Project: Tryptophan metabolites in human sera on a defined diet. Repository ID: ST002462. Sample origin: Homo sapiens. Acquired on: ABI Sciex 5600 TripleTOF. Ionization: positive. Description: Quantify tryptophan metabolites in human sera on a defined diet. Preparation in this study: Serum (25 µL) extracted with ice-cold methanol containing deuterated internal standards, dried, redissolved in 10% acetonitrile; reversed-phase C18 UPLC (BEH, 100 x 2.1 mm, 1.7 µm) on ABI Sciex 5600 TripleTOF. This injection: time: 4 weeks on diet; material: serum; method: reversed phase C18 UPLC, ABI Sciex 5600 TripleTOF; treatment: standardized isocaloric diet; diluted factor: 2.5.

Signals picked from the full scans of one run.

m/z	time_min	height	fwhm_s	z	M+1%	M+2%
67.058	15.22	1.4e3	9	-	-	-
107.094	15.22	1.1e3	7	-	-	-
137.108	15.22	9.2e2	9	-	-	-
352.285	15.26	3.0e4	7	1	21	3
194.134	15.26	1.0e4	7	1	11	-
165.128	15.26	8.5e3	7	1	19	-
306.274	15.26	7.3e3	7	1	21	-
193.127	15.26	3.9e3	7	-	-	-
210.131	15.26	3.1e3	7	-	-	-
312.288	15.26	1.5e3	7	-	-	-
375.364	15.26	1.4e3	9	-	-	-
164.120	15.26	1.3e3	7	-	-	-
330.301	15.26	1.0e3	12	-	-	-
310.344	15.30	7.7e4	16	1	29	-
409.302	15.30	1.5e3	9	-	-	-
333.317	15.33	2.3e3	11	1	26	-
293.316	15.33	1.9e3	14	1	21	-
312.358	15.37	5.2e3	23	1	21	3
416.363	15.37	1.6e3	9	-	-	-
349.313	15.37	1.3e3	11	-	-	-
315.210	15.37	1.0e3	7	-	-	-
482.380	15.45	5.3e3	7	-	-	-
309.238	15.45	1.1e3	9	-	-	-
281.693	15.45	9.7e2	9	-	-	-
413.314	15.56	3.9e3	39	-	-	-
473.400	15.56	1.3e3	14	1	27	-
421.303	15.56	1.0e3	7	-	-	-
429.367	15.60	1.2e3	14	1	28	-
185.172	15.64	1.1e3	18	1	15	-
283.293	15.68	3.5e4	18	1	21	3
265.281	15.68	2.9e4	18	1	20	2
247.268	15.68	5.9e3	18	1	20	2
213.207	15.68	1.5e3	18	1	16	-
199.189	15.68	1.5e3	18	1	15	-
227.224	15.68	1.2e3	18	-	-	-
171.154	15.68	1.1e3	18	-	-	-
242.274	15.72	1.5e3	9	-	-	-
348.327	15.72	8.2e2	9	-	-	-
485.368	15.79	2.9e3	9	1	27	-
449.200	15.79	1.8e3	7	1	22	-
469.443	15.79	1.7e3	11	1	39	-
491.427	15.79	1.3e3	11	1	31	-
336.363	15.79	8.7e2	12	-	-	-
466.382	15.95	3.1e3	9	-	-	-
409.426	15.95	1.1e3	9	-	-	-
280.293	16.02	1.6e3	11	-	-	-
310.344	16.10	1.2e4	21	1	25	5
255.224	16.22	9.5e2	9	-	-	-
380.320	16.25	2.8e3	12	-	-	-
228.219	16.25	1.1e3	11	-	-	-
370.352	16.37	1.0e3	28	2	44	-
283.294	16.41	1.3e3	16	1	21	-
122.106	16.41	1.1e3	71	-	-	-
265.280	16.41	9.4e2	16	1	20	-
355.323	16.45	8.8e2	9	-	-	-
380.320	16.48	1.1e4	9	1	26	-
200.184	16.48	3.3e3	7	1	17	-
336.316	16.48	2.8e3	18	2	48	-
222.169	16.48	2.2e3	7	-	-	-
337.313	16.48	2.0e3	30	-	-	-
198.168	16.48	2.0e3	7	-	-	-
334.309	16.48	1.8e3	11	1	23	-
183.155	16.48	1.5e3	7	-	-	-
378.304	16.48	1.2e3	7	-	-	-
163.127	16.48	9.9e2	7	-	-	-
184.091	16.48	8.8e2	34	-	-	-
228.219	16.60	1.9e3	11	-	-	-
321.350	16.64	4.2e3	28	1	23	5
279.261	16.64	3.6e3	9	1	20	-
360.363	16.64	1.5e3	28	1	36	-
340.009	16.64	1.2e3	14	-	-	-
303.338	16.64	9.6e2	16	-	-	-
487.416	16.64	8.9e2	18	1	19	23
443.385	16.64	8.0e2	18	-	-	-
338.378	16.68	1.5e5	28	1	35	5
437.337	16.68	2.3e3	7	-	-	-
339.151	16.68	1.5e3	18	-	-	-
329.307	16.75	6.5e3	18	2	47	-
336.363	16.75	2.5e3	16	1	25	-
256.290	16.87	6.3e4	9	1	24	3
380.319	16.87	3.4e3	7	1	24	-
193.162	16.87	1.3e3	9	-	-	-
222.169	16.87	1.0e3	12	-	-	-
334.309	16.87	9.7e2	12	1	31	-
393.339	16.87	8.1e2	34	1	21	-
200.184	16.91	1.3e3	9	1	15	-
413.313	17.14	1.4e4	28	1	30	6
391.328	17.14	7.9e3	23	1	33	-
149.037	17.14	1.5e3	23	-	-	-
279.189	17.14	1.4e3	25	1	29	-
369.393	17.14	1.1e3	83	-	-	-
261.176	17.14	1.1e3	23	-	-	-
282.309	17.48	2.0e4	12	1	21	2
329.284	17.48	3.3e3	9	1	24	-
269.256	17.56	3.7e3	9	-	-	-
237.246	17.56	1.4e3	11	1	18	-
255.259	17.56	1.3e3	9	-	-	-
60.048	17.56	1.2e3	152	-	-	-
122.106	17.56	8.7e2	64	-	-	-
56.053	17.63	1.1e3	99	-	-	-
282.309	17.90	4.9e3	18	-	-	-
305.281	18.02	5.2e3	11	1	28	-
343.325	18.25	8.2e3	37	2	48	-
338.379	18.29	2.1e3	32	1	28	6
319.298	18.32	1.0e3	14	1	24	-
281.278	18.44	4.2e3	11	1	31	-
263.265	18.44	4.0e3	11	-	-	-
245.252	18.44	1.4e3	11	-	-	-
264.269	18.44	1.3e3	9	-	-	-
344.327	18.52	1.1e3	46	-	-	-
478.384	18.67	1.3e3	16	1	27	11
342.317	19.01	5.6e3	21	2	48	-
398.808	19.01	1.8e3	32	2	48	-
399.815	19.01	9.7e2	23	2	43	-
357.342	19.01	8.8e2	25	2	49	-
184.091	19.05	9.8e2	21	-	-	-
370.299	19.09	1.3e3	23	2	57	-
352.351	19.74	1.0e3	9	-	-	-
